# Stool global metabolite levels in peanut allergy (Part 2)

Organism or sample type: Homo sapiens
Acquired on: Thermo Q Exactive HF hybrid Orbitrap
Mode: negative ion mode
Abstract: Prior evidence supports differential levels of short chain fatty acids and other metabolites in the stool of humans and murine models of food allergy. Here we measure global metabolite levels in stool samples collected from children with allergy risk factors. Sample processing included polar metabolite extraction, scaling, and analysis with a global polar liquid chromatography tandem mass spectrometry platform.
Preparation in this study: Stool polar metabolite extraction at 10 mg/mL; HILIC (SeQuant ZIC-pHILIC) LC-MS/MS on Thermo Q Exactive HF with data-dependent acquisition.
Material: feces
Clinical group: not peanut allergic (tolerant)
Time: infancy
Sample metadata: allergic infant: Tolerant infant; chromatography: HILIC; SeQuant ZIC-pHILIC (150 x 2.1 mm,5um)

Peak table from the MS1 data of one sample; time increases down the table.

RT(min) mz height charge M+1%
8.71 309.1374 5.5e4 - -
8.71 85.0285 4.6e4 - -
8.73 273.1092 1.0e5 - -
8.73 398.1303 7.9e4 1 14
8.73 229.0826 6.4e4 - -
8.73 346.1254 6.1e4 - -
8.75 265.0941 1.1e5 - -
8.75 412.1093 5.6e4 - -
8.75 619.2827 4.9e4 1 35
8.78 152.9858 6.4e4 - -
8.78 88.0394 6.1e4 - -
8.78 131.0342 5.6e4 - -
8.81 193.0713 3.3e5 - -
8.81 87.0077 7.6e4 - -
8.81 115.0392 5.7e4 - -
8.81 98.0362 5.6e4 - -
8.81 310.0966 5.5e4 - -
8.81 233.0301 4.6e4 - -
8.83 157.0501 1.3e5 - -
8.83 396.1621 5.8e4 - -
8.85 197.0815 1.3e5 - -
8.85 307.0858 1.2e5 1 15
8.85 239.0922 1.1e5 1 13
8.85 116.0345 6.6e4 - -
8.85 188.0676 5.5e4 - -
8.85 313.0563 4.7e4 - -
8.87 132.0659 3.2e5 - -
8.87 216.0874 2.8e5 - -
8.87 179.5558 1.5e5 - -
8.87 115.0756 1.5e5 - -
8.87 153.0385 1.4e5 - -
8.87 323.1358 1.0e5 - -
8.87 279.0985 8.0e4 1 19
8.87 182.0454 7.9e4 - -
8.87 127.0393 6.5e4 - -
8.87 363.1197 5.2e4 - -
8.87 185.0929 4.3e4 - -
8.87 238.0680 4.3e4 - -
8.89 274.0934 1.9e5 1 11
8.89 360.1201 8.9e4 1 28
